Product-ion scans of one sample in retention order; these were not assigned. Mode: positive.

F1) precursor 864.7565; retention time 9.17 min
strong (>30%): 573.4863 575.4997 829.7272 864.7565
medium (5-30%): 261.2228 547.4719 549.4861 551.4982 565.4733 577.5123 591.4893 811.7172 847.7385
weak (<5%): 564.4675 566.4845 567.4865 576.5086 590.4854 601.5203 603.5383 618.5213 619.5175

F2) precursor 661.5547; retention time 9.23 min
strong (>30%): 369.3500 661.5567
medium (5-30%): 275.2006 292.2990 293.2093 293.3025 643.6429
weak (<5%): 147.1170 161.1305 175.1462 177.1245 201.1621 219.1772 229.1928 233.2244 243.2088 257.2241 259.2470 264.2663 265.2704 287.2783 631.6605

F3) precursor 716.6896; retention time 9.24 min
strong (>30%): 716.6876
medium (5-30%): 59.0629
weak (<5%): 88.1126 165.0912 356.9831 412.3489 434.3267 438.3599 460.3557 575.4897 578.5207 681.6002 699.5944 714.3785

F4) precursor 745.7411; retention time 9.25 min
strong (>30%): 88.1132 745.7385
medium (5-30%): 59.0635 88.0747 184.0742 185.0749 369.3481 370.3628 604.5365 687.5709 741.5958
weak (<5%): 369.3658 573.4904 604.5137 604.5620 685.4729 710.5527 710.6095 727.6448 743.1998

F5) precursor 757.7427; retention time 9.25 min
strong (>30%): 757.7430
medium (5-30%): 100.1135 184.0729 337.2401 338.2448 697.5867
weak (<5%): 55.0577 83.0864 185.0815 338.2834 369.3495 696.5841

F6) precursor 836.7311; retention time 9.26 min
strong (>30%): 563.4679 836.7266
medium (5-30%): 184.0735 521.4561 523.4728 537.4510 549.4862 551.5051 565.4833 577.5215 591.4968 819.7050
weak (<5%): 491.4089 515.4120 535.4349 597.4861 619.5241 623.4953 625.5211 653.6078 776.6328 777.5985

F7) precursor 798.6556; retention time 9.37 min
strong (>30%): 575.5011 798.6542
medium (5-30%): 391.2847 501.3897 525.3932
weak (<5%): 88.1140 149.0235 161.1326 167.0337 184.0735 279.1572 390.0435 408.3124 499.3691 527.4056 577.5090 713.5878 739.4628 780.5504 781.6174 781.7231 796.1494

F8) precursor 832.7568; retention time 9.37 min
strong (>30%): 521.4553 575.4976
medium (5-30%): 88.1136 184.0728 523.4741 547.4674 549.4851 573.4866 577.5167 601.5167 603.5345 649.5137 815.6701
weak (<5%): 185.0751 313.2715 339.2923 533.4330 559.4289 587.4686 615.4976 773.5011 797.6646

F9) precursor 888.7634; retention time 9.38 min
strong (>30%): 589.4816 615.4969 871.7365 888.7574
medium (5-30%): 277.2161 569.4529 575.5013 577.5173 591.4971 601.5171 603.5344 853.7200
weak (<5%): 179.1427 551.5027 567.4360 573.4871 587.4659 597.4869 617.5128 623.5013 783.7406 787.5963

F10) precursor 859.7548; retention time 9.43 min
strong (>30%): 547.4683 548.4741 842.6926
medium (5-30%): 88.1130 184.0721 549.4849 550.4880 574.4836 575.5009 576.5043 600.5076 602.5209 758.5670 824.6723
weak (<5%): 313.2761 562.4479 573.4876 586.4565 588.4756 601.5083 614.4877 772.6026

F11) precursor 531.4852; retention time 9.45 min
strong (>30%): 531.4896
medium (5-30%): 123.1194 494.9453
weak (<5%): 88.1123 102.1234 458.3903 494.4426 513.3405 529.8132

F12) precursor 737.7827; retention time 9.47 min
strong (>30%): 88.1120 432.2803 464.3840 521.4517 552.5093 579.5389 650.6964 702.5662 702.6384 737.7791
medium (5-30%): 74.0987 431.2787 439.3695 439.3913 440.3772 463.3695 463.3864 465.3910 549.4982 719.7051 720.5890 720.6526

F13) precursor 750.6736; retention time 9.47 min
strong (>30%): 750.6704
medium (5-30%): 88.1139 549.4866
weak (<5%): 451.3776 453.3932 477.3900 479.4104 491.4112 493.4244 505.4231 521.4549 533.4645 561.4894 563.5001 575.5022 577.5173 591.5330 748.2773

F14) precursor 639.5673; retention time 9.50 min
strong (>30%): 369.3516 383.3353
medium (5-30%): 147.1158 287.2707 339.2958 639.5624
weak (<5%): 151.1481 161.1327 163.1463 217.1915 233.2380 257.2162 301.2188 604.5284

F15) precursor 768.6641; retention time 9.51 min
strong (>30%): 184.0731 468.4116 627.5349 751.6302
medium (5-30%): 149.1335 151.0742 191.1080 205.1257 397.3146 465.3861 467.3995 469.4102 470.4186 493.4216 494.4230 495.4266 522.4603 523.4565 549.4786 550.4820 551.4774 579.5172

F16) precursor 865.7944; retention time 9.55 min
strong (>30%): 565.4803 566.4839 577.5161 578.5234 591.4965 592.5015 848.7173
medium (5-30%): 519.4369 520.4455 543.4390 544.4417 545.4528 546.4623 550.4894 551.5064 552.5079 568.4388 598.4860 620.5333 624.5087
weak (<5%): 567.4418 648.5011

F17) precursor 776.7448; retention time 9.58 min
strong (>30%): 503.4076 575.5021 758.7359
medium (5-30%): 88.1136 264.2678 477.3936 479.4089 502.4972 505.4244 521.4528 549.4879
weak (<5%): 184.0705 236.2363 519.4304 520.5115 522.5104 552.5010 553.5132 563.4986 577.5212 759.6526 769.6293

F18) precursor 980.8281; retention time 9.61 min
strong (>30%): 963.7227
medium (5-30%): 291.2307 655.4888
weak (<5%): 88.1115 221.0854 281.0475 282.0472 341.0227 347.2564 355.0645 356.0693 429.0895 430.0876 503.1031 504.1082 895.7047 898.7043

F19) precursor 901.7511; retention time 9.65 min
strong (>30%): 102.1284
medium (5-30%): 59.0628 100.1141 103.1311 184.0710 590.5209 596.7559 597.7754 613.8934 619.5149 784.7357 814.6360 819.6489 872.6603 872.7237 884.6628 898.7937
weak (<5%): 884.6947 884.7496

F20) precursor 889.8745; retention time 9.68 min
strong (>30%): 577.5125 578.5176 590.4836 616.4993 872.7362
medium (5-30%): 88.1133 277.2163 575.4980 576.5050 589.4835 602.5217 615.4944 788.6143
weak (<5%): 89.1164 167.1066 278.2180 592.4935 601.5085 603.5270 604.5327 758.5763 854.7233

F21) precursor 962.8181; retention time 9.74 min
strong (>30%): 88.1136 651.5295
medium (5-30%): 573.4883 601.5126 627.5268 649.5122 653.5526 927.7896 945.7220 945.7556 945.7866
weak (<5%): 339.2858 577.5224 623.5012 663.5256

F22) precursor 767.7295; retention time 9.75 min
strong (>30%): 467.4094 468.4133 493.4249 494.4284 496.4428 521.4554 522.4591 549.4871 550.4910 578.5219
medium (5-30%): 495.4409 523.4695 524.4744 577.5180 750.6668
weak (<5%): 183.1749 211.2049 265.2512 466.3994 552.5013 765.2484

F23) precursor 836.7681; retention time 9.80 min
strong (>30%): 88.1138 577.5172 836.7620
medium (5-30%): 549.4867
weak (<5%): 88.0777 184.0746 313.2725 521.4564 523.4708 537.4524 551.5010 563.4633 575.5056 579.5269 605.5511 777.5908 819.7047 834.0950

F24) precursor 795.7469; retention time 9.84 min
strong (>30%): 495.4330 496.4404 497.4447 498.4472 520.4440 521.4460 522.4509 549.4782 550.4786 576.5060 577.5080 578.5098
medium (5-30%): 494.4268 519.4400 523.4629 524.4650 548.4702 551.4930 552.4969 575.5009 606.5427 778.6853

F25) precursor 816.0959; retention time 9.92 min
strong (>30%): 184.0733
medium (5-30%): 577.5210
weak (<5%): 124.9968 185.0761 543.4322 575.4995 757.5532 758.5687 782.5794 797.6751 798.5364 798.5776 798.6720 813.1042 814.2515

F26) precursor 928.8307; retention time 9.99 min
strong (>30%): 928.8243
medium (5-30%): 102.1288
weak (<5%): 60.0840 88.1134 100.1134 648.6214 910.8497 911.7231

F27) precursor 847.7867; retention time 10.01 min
strong (>30%): 547.4702 548.4742 549.4859 550.4897 573.4847 574.4888 575.5015 576.5048 602.5211 830.7266
medium (5-30%): 551.4948 552.4976 601.5154 604.5334 760.5795 812.7159
weak (<5%): 263.2374 572.4767 577.5098 578.5195 603.5275 845.0564

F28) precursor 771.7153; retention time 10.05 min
strong (>30%): 771.7116
medium (5-30%): 469.4146 495.4363 496.4413 497.4465 498.4467 524.4705 525.4756 526.4830 552.5043 553.5060 554.5069
weak (<5%): 184.0726 467.4088 468.4088 470.4213 523.4689 551.5023 580.5426 581.5384 582.5463 769.2643

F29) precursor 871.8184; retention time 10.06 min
strong (>30%): 573.4876 574.4901 575.5015 576.5048 597.4870 598.4902 854.7280
medium (5-30%): 243.2115 261.2217 313.2743 337.2740 549.4872 550.4913 571.4718 572.4750 577.5179 578.5212 599.5035 600.5049 602.5214 626.5209 836.7181

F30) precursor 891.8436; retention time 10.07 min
strong (>30%): 88.1136 604.5366
medium (5-30%): 89.1164 575.5010 576.5059 577.5178 578.5214 603.5344 874.7568
weak (<5%): 580.5377 592.5022 609.5940 618.5202 873.8453 888.9570

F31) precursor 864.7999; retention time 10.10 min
strong (>30%): 864.7919
medium (5-30%): 88.1136 551.5013 577.5161
weak (<5%): 549.4840 575.4961 579.5292 591.4938 605.5494 847.7369 862.0281

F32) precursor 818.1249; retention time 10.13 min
strong (>30%): 184.0751 518.5251 521.4685 545.4583 547.4725 551.5040 601.5172
medium (5-30%): 185.0741 519.3933 519.4432 545.4355 575.5136 577.4995 633.5776 731.6040
weak (<5%): 205.1557

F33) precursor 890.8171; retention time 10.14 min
strong (>30%): 890.8076
medium (5-30%): 88.1140 577.5153 579.5322
weak (<5%): 264.2682 575.4990 586.5983 603.5356 605.5495 617.5114 872.8401 873.7430 887.9600

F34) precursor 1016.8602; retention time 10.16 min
strong (>30%): 1016.8555
medium (5-30%): 88.1125 999.6711
weak (<5%): 161.0883 184.0691 407.2243 547.4758 550.4941 575.4865 675.5778 703.4523 852.7171 956.7008 957.7226 986.8586 999.7698 999.8479

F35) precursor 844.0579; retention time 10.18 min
strong (>30%): 184.0710 523.4777 535.4622 546.5562 549.4970 563.4935 563.5106 577.5293 587.4863
medium (5-30%): 123.1199 278.2911 545.4576 599.5052

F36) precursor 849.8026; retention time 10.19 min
strong (>30%): 549.4842 550.4897 551.4966 552.5012 575.4985 576.5036 577.5125 578.5193
medium (5-30%): 548.4702 553.5061 554.5078 574.4907 603.5271 604.5359 832.7365
weak (<5%): 313.2718 547.4689 573.4839 580.5289 602.5206 814.7311 847.0521

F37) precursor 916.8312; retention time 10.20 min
strong (>30%): 916.8257
medium (5-30%): 88.1144 605.5486 899.7638
weak (<5%): 575.5059 601.5167 603.5322 612.6035 612.8857 615.5029 617.5127 898.8505 913.8885

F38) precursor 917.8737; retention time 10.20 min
strong (>30%): 88.1140 605.5472 606.5534
medium (5-30%): 89.1163 603.5356 604.5357 613.6102 613.8927 899.8591 900.7720
weak (<5%): 264.2723 601.5128 602.5185 612.8849 616.5055 618.5220 786.5800 914.8907

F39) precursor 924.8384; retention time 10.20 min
strong (>30%): 577.5135 601.5166 602.5217 603.5288 625.5151 627.5283 907.7680
medium (5-30%): 339.2887 575.5046 576.5040 578.5173 579.5231 599.5030 604.5380 605.5416 623.5021 624.5063 626.5205 629.5430 650.5228 651.5315 889.7592

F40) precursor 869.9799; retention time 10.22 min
strong (>30%): 782.5568
medium (5-30%): 88.1128 184.0724 264.2795 265.2702 549.4777 550.5022 570.4800 577.5231 578.5129 586.6035 588.5902 588.6064 589.6266 599.4910 599.5151 600.5074 627.5160 730.7079 782.5223 852.7017 855.7575

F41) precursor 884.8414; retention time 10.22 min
strong (>30%): 563.5015 866.8287 867.7397
medium (5-30%): 264.2681 287.2368 537.4866 551.5005 565.5125 575.5060 585.4886 586.5887 587.5016 589.5150 597.4862 599.5009 611.4993 625.5175
weak (<5%): 203.1785 236.2371 269.2264 313.2714 561.4857

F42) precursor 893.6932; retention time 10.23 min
strong (>30%): 893.6957
medium (5-30%): 88.1133
weak (<5%): 89.1158 262.2524 263.2545 264.2666 265.2733 577.5189 578.5207 612.6050 613.6080 620.5416 806.5699 890.8215

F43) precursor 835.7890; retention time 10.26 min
strong (>30%): 536.4733 537.4861 538.4894 561.4860 562.4894 575.5015 576.5044 578.5201
medium (5-30%): 535.4689 547.4701 548.4748 549.4844 550.4874 563.4996 564.5054 577.5143 589.5151 590.5194 818.7250
weak (<5%): 313.2736 552.5033 604.5374

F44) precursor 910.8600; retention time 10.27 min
strong (>30%): 589.5165 892.8436 893.7562
medium (5-30%): 262.2514 269.2263 287.2355 327.2904 337.2731 563.5035 577.5176 591.5305 611.5001 612.6079 613.5148 623.4991 625.5142 630.6161 637.5152
weak (<5%): 203.1798 264.2673 339.2902 565.5130

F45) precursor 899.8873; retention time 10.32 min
strong (>30%): 577.5172 578.5202 600.5056 626.5205 882.7593
medium (5-30%): 203.1800 269.2267 287.2373 288.2413 313.2740 339.2897 340.2929 552.5035 575.5021 576.5057 599.5019 601.5188 602.5208 604.5377 625.5178 864.7509 881.8481

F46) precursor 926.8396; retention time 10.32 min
strong (>30%): 577.5108 578.5206 579.5229 604.5374 605.5398 626.5212 627.5265 652.5367 653.5399 909.7786
medium (5-30%): 313.2535 314.2529 575.5027 576.5043 601.5145 602.5184 603.5287 625.5145 628.5357 629.5396 651.5340 891.7679

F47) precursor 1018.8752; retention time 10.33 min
strong (>30%): 1018.8721
medium (5-30%): 88.1124 1001.6807 1001.7189 1001.7601
weak (<5%): 467.2425 549.4835 551.4954 552.4980 575.4983 575.5201 576.5074 578.5207 604.5409 703.4510 848.7631 854.7413 881.7385 958.7173 958.7493 958.8173 960.6997

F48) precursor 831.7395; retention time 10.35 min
strong (>30%): 551.5025 575.4993 831.7332
medium (5-30%): 549.4849 577.5162
weak (<5%): 137.1335 184.0728 237.2275 239.2375 263.2383 265.2666 313.2691 501.4557 523.4824 529.4982 547.4736 603.5079 603.5391 744.5600 758.5493 813.7158 813.7391

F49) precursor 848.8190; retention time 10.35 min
strong (>30%): 549.4823 551.4982 575.4979 577.5118 603.5294
medium (5-30%): 239.2361 263.2361 313.2726 547.4689 831.7386
weak (<5%): 123.1165 245.2255 265.2516 319.2614 339.2883 573.6674 576.5048 576.8823 577.0723 605.5435 813.7258 846.0550

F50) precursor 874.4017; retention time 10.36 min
strong (>30%): 575.4977 577.5127 601.5129 603.5259 857.7516
medium (5-30%): 263.2359 265.2513 313.2728 339.2878 839.7438 871.9903
weak (<5%): 239.2362 245.2255 247.2405 319.2621 337.2723 549.4847 573.4843 573.6712 577.0714 599.5984 603.1209

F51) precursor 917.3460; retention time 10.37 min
strong (>30%): 612.8831 613.8899 917.3411
medium (5-30%): 611.8761
weak (<5%): 614.8929

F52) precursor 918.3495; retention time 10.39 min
strong (>30%): 613.8889 918.3474
medium (5-30%): 612.8839 614.8952
weak (<5%): 88.1136 611.9290 615.8966 915.4203

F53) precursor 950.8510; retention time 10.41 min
strong (>30%): 577.5162 603.5309 629.5478 649.5145 651.5313 653.5472 677.5477 933.7859
medium (5-30%): 313.2574 339.2804 575.4988 601.5164 605.5479 623.5012 625.5161 627.5310 631.5665 915.7756
weak (<5%): 295.2416 337.2736 341.3014 947.7803

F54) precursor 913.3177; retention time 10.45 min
strong (>30%): 591.5305 592.5369 894.8543 895.8671 913.3138
medium (5-30%): 264.2696 287.2371 608.8595 609.8666 610.8731 611.8765 612.8796 613.5256 614.5250 614.6234 615.6320 625.5195 626.5224 895.7633 896.7736
weak (<5%): 265.2701 613.8914

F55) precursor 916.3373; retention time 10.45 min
strong (>30%): 611.8772 612.8832 916.3361
medium (5-30%): 613.8877
weak (<5%): 59.0635 593.5291 601.5232 602.5200 603.5244 610.8726 614.8992 615.5366 616.5367 617.5449 618.5574 619.5427 635.6420 881.7579 897.8685 898.8708 899.7697 913.4232

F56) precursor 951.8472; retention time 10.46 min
strong (>30%): 603.5328 604.5372 652.5365 934.7917
medium (5-30%): 313.2540 578.5201 605.5500 606.5538 627.5340 628.5348 629.5436 630.5498 649.5201 650.5188 651.5304 654.5526 678.5529
weak (<5%): 314.2563 339.2884 653.5483 677.5583 916.7811

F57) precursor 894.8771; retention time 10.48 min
strong (>30%): 88.1136
medium (5-30%): 264.2686 577.5152 614.6205
weak (<5%): 551.5017 579.5323 612.5051 624.5065 891.9153

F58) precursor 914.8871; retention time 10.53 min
strong (>30%): 601.5162 615.5326 617.5482 897.7835
medium (5-30%): 589.5155 591.5342 599.5022 603.5346 613.5216 627.5330 629.5497 632.6304 634.6422 641.5494 896.8757
weak (<5%): 263.2371 264.2667 339.2874 577.5142 587.4966 614.6149 879.7720

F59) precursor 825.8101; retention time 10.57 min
strong (>30%): 551.5026 552.5059
medium (5-30%): 523.4713 524.4756 580.5369 752.7267
weak (<5%): 239.2356 579.5338 608.5659 686.6770 823.1758

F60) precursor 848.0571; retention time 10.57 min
strong (>30%): 548.4605 549.4856 549.5065 550.4847 551.4938 552.5029 573.4975 574.5912 576.4918 576.5065 601.5145 830.8171 830.8456
medium (5-30%): 547.4892 548.4857 548.5175 574.5204 577.5208 579.5339 602.5190 760.5408 760.5758

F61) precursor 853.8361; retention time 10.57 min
strong (>30%): 552.5032 553.5081 554.5108 578.5205 579.5247 580.5259
medium (5-30%): 551.4969 577.5159
weak (<5%): 239.2348 524.4676 550.4904 581.5416 582.5410 606.5487 607.5527 608.5646 836.7706

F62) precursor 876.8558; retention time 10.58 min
strong (>30%): 575.4993 577.5148 579.5269 603.5298
medium (5-30%): 265.2518 578.5266 578.9052 579.0939 579.2745 605.1437 605.5375 859.7692 874.0002
weak (<5%): 239.2366 247.2417 263.2369 313.2737 339.2890 551.5003 601.6116 604.5632 841.7597

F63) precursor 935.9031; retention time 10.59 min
strong (>30%): 88.1133 102.1292
medium (5-30%): 89.1169 103.1303 651.6556 653.5472 917.8734
weak (<5%): 313.2661 590.5638 603.5223 650.5229 650.6353 834.6110 918.7822 918.8122 933.0106

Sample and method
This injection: run type: pooled QC
Data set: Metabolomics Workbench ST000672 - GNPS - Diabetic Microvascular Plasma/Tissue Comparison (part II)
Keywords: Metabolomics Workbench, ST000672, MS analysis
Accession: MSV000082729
